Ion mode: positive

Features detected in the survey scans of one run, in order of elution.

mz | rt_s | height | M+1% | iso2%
111.983 | 503 | 2.8e1 | - | -
169.977 | 503 | 1.9e1 | - | -
172.000 | 503 | 1.4e1 | - | -
182.984 | 504 | 2.3e1 | - | -
115.967 | 504 | 1.9e1 | - | -
245.883 | 504 | 4.1e0 | - | -
137.993 | 504 | 4.1e0 | - | -
114.975 | 505 | 1.5e1 | - | -
100.009 | 505 | 5.1e0 | - | -
243.882 | 505 | 5.1e0 | - | -
204.987 | 505 | 2.0e0 | - | -
171.991 | 506 | 1.9e1 | - | -
258.893 | 506 | 1.4e1 | - | -
116.977 | 506 | 5.1e0 | - | -
124.960 | 506 | 4.1e0 | - | -
102.034 | 507 | 7.2e0 | - | -
158.009 | 507 | 1.5e1 | - | -
100.013 | 507 | 9.1e0 | - | -
127.977 | 507 | 7.1e0 | - | -
169.975 | 508 | 2.2e1 | - | -
185.989 | 508 | 4.1e0 | - | -
154.995 | 509 | 2.1e1 | - | -
112.963 | 509 | 1.7e1 | - | -
203.043 | 509 | 3.0e0 | - | -
159.966 | 510 | 2.0e1 | - | -
115.967 | 510 | 1.9e1 | - | -
111.519 | 510 | 1.5e1 | - | -
156.965 | 510 | 1.3e1 | - | -
111.984 | 511 | 2.6e1 | - | -
199.990 | 511 | 6.1e0 | - | -
110.518 | 512 | 7.9e0 | - | -
117.960 | 513 | 1.0e1 | - | -
176.973 | 513 | 6.1e0 | - | -
143.961 | 513 | 1.8e1 | - | -
187.963 | 514 | 8.7e0 | - | -
201.007 | 514 | 8.1e0 | - | -
115.965 | 514 | 1.9e1 | - | -
131.968 | 514 | 5.1e0 | - | -
138.968 | 514 | 4.1e0 | - | -
101.511 | 515 | 5.1e0 | - | -
146.981 | 516 | 2.0e0 | - | -
112.516 | 517 | 8.1e0 | - | -
204.964 | 517 | 5.1e0 | - | -
171.995 | 517 | 2.3e1 | - | -
258.893 | 517 | 1.2e1 | - | -
113.016 | 517 | 1.0e1 | - | -
102.027 | 517 | 5.1e0 | - | -
157.036 | 517 | 2.0e0 | - | -
111.523 | 518 | 1.6e1 | - | -
241.891 | 518 | 2.5e1 | - | -
137.989 | 518 | 7.1e0 | - | -
124.956 | 518 | 5.1e0 | - | -
100.515 | 519 | 1.9e1 | - | -
126.969 | 519 | 8.1e0 | - | -
110.520 | 519 | 6.1e0 | - | -
145.936 | 520 | 2.0e1 | - | -
113.020 | 520 | 1.2e1 | - | -
130.004 | 520 | 8.1e0 | - | -
169.981 | 521 | 2.1e1 | - | -
144.983 | 521 | 4.1e0 | - | -
306.898 | 522 | 5.1e0 | - | -
143.963 | 522 | 1.4e1 | - | -
274.851 | 523 | 3.0e0 | - | -
131.939 | 523 | 2.0e0 | - | -
139.995 | 524 | 2.0e1 | - | -
159.966 | 524 | 1.1e1 | - | -
223.996 | 524 | 5.1e0 | - | -
113.019 | 524 | 1.3e1 | - | -
241.888 | 525 | 2.3e1 | - | -
153.986 | 525 | 1.1e1 | - | -
114.975 | 525 | 8.1e0 | - | -
147.970 | 525 | 5.1e0 | - | -
102.092 | 525 | 5.1e0 | - | -
158.000 | 526 | 1.4e1 | - | -
201.008 | 526 | 9.7e0 | - | -
101.014 | 526 | 5.1e0 | - | -
100.507 | 526 | 1.8e1 | - | -
117.960 | 526 | 1.1e1 | - | -
112.962 | 527 | 1.9e1 | - | -
165.992 | 527 | 9.1e0 | - | -
100.016 | 527 | 6.2e0 | - | -
114.015 | 527 | 3.0e0 | - | -
182.988 | 528 | 2.2e1 | - | -
102.130 | 528 | 5.1e0 | - | -
129.959 | 528 | 4.1e0 | - | -
101.070 | 528 | 3.0e0 | - | -
130.012 | 528 | 1.1e1 | - | -
187.952 | 528 | 6.1e0 | - | -
110.517 | 528 | 4.1e0 | - | -
143.956 | 529 | 1.5e1 | - | -
102.511 | 529 | 2.0e0 | - | -
114.970 | 530 | 1.1e1 | - | -
117.961 | 530 | 1.1e1 | - | -
102.032 | 530 | 6.8e0 | - | -
126.961 | 530 | 5.1e0 | - | -
208.950 | 530 | 4.1e0 | - | -
117.943 | 531 | 1.1e1 | - | -
124.966 | 531 | 8.1e0 | - | -
111.985 | 533 | 2.9e1 | - | -
112.959 | 533 | 1.8e1 | - | -
243.898 | 533 | 8.1e0 | - | -
149.956 | 534 | 9.1e0 | - | -
102.086 | 534 | 3.0e0 | - | -
154.993 | 535 | 2.0e1 | - | -
115.968 | 535 | 1.8e1 | - | -
241.887 | 535 | 1.8e1 | - | -
156.991 | 535 | 1.1e1 | - | -
275.204 | 535 | 7.9e0 | - | -
107.073 | 535 | 2.0e0 | - | -
144.987 | 535 | 5.5e0 | - | -
102.505 | 536 | 3.0e0 | - | -
112.519 | 536 | 1.2e1 | - | -
139.992 | 537 | 2.7e1 | - | -
201.012 | 537 | 8.1e0 | - | -
187.956 | 537 | 5.5e0 | - | -
100.961 | 537 | 3.0e0 | - | -
159.964 | 538 | 1.7e1 | - | -
184.982 | 538 | 1.7e1 | - | -
147.974 | 538 | 8.2e0 | - | -
101.506 | 538 | 4.1e0 | - | -
143.958 | 539 | 1.8e1 | - | -
145.931 | 539 | 1.0e1 | - | -
400.213 | 539 | 6.1e0 | - | -
126.963 | 539 | 9.1e0 | - | -
153.993 | 539 | 7.6e0 | - | -
404.214 | 540 | 3.4e1 | - | -
267.121 | 540 | 2.3e1 | - | -
475.251 | 540 | 1.9e1 | - | -
142.967 | 540 | 6.1e0 | - | -
466.219 | 540 | 3.6e1 | - | -
121.068 | 540 | 3.5e1 | - | -
467.235 | 540 | 1.7e1 | - | -
112.513 | 540 | 7.1e0 | - | -
313.922 | 540 | 3.0e0 | - | -
369.177 | 541 | 1.2e1 | - | -
366.052 | 541 | 1.1e1 | - | -
101.069 | 541 | 7.1e0 | - | -
796.354 | 541 | 5.1e0 | - | -
386.196 | 541 | 4.1e0 | - | -
111.991 | 542 | 2.6e1 | - | -
154.992 | 542 | 2.0e1 | - | -
419.222 | 542 | 1.9e1 | - | -
113.013 | 542 | 9.1e0 | - | -
201.011 | 542 | 8.1e0 | - | -
111.984 | 543 | 2.5e1 | - | -
440.095 | 543 | 5.1e0 | - | -
275.204 | 543 | 4.1e0 | - | -
119.051 | 543 | 3.0e0 | - | -
169.980 | 543 | 1.8e1 | - | -
102.092 | 543 | 1.0e1 | - | -
124.958 | 543 | 4.1e0 | - | -
114.978 | 544 | 1.0e1 | - | -
147.065 | 544 | 8.1e0 | - | -
101.504 | 544 | 3.0e0 | - | -
149.954 | 544 | 1.0e1 | - | -
467.244 | 545 | 1.8e1 | - | -
115.964 | 545 | 1.8e1 | - | -
366.038 | 545 | 1.1e1 | - | -
125.969 | 545 | 7.1e0 | - | -
165.990 | 545 | 6.1e0 | - | -
267.131 | 545 | 2.5e1 | - | -
102.033 | 545 | 7.1e0 | - | -
172.971 | 545 | 4.1e0 | - | -
420.234 | 546 | 6.1e0 | - | -
245.878 | 546 | 4.1e0 | - | -
177.054 | 546 | 3.0e0 | - | -
140.953 | 546 | 3.0e0 | - | -
147.969 | 546 | 4.1e0 | - | -
155.978 | 547 | 7.1e0 | - | -
127.041 | 547 | 6.1e0 | - | -
486.111 | 547 | 2.3e1 | - | -
201.008 | 548 | 9.1e0 | - | -
199.993 | 548 | 6.1e0 | - | -
110.522 | 548 | 5.1e0 | - | -
282.919 | 548 | 4.1e0 | - | -
404.207 | 548 | 1.8e1 | - | -
112.964 | 549 | 1.9e1 | - | -
185.987 | 549 | 5.1e0 | - | -
419.227 | 549 | 2.6e1 | - | -
101.072 | 549 | 7.1e0 | - | -
111.986 | 550 | 2.3e1 | - | -
115.966 | 550 | 1.8e1 | - | -
101.011 | 550 | 2.1e0 | - | -
410.170 | 551 | 1.2e1 | - | -
113.019 | 551 | 1.0e1 | - | -
102.098 | 551 | 8.1e0 | - | -
108.958 | 551 | 5.1e0 | - | -
404.218 | 551 | 2.0e1 | - | -
139.025 | 551 | 4.1e0 | - | -
102.014 | 552 | 8.1e0 | - | -
147.966 | 552 | 6.1e0 | - | -
176.979 | 552 | 4.7e0 | - | -
172.002 | 552 | 1.3e1 | - | -
112.515 | 552 | 1.0e1 | - | -
100.015 | 552 | 9.1e0 | - | -
389.192 | 553 | 1.3e1 | - | -
101.076 | 553 | 7.1e0 | - | -
144.993 | 553 | 5.1e0 | - | -
153.989 | 553 | 9.1e0 | - | -
102.133 | 553 | 6.4e0 | - | -
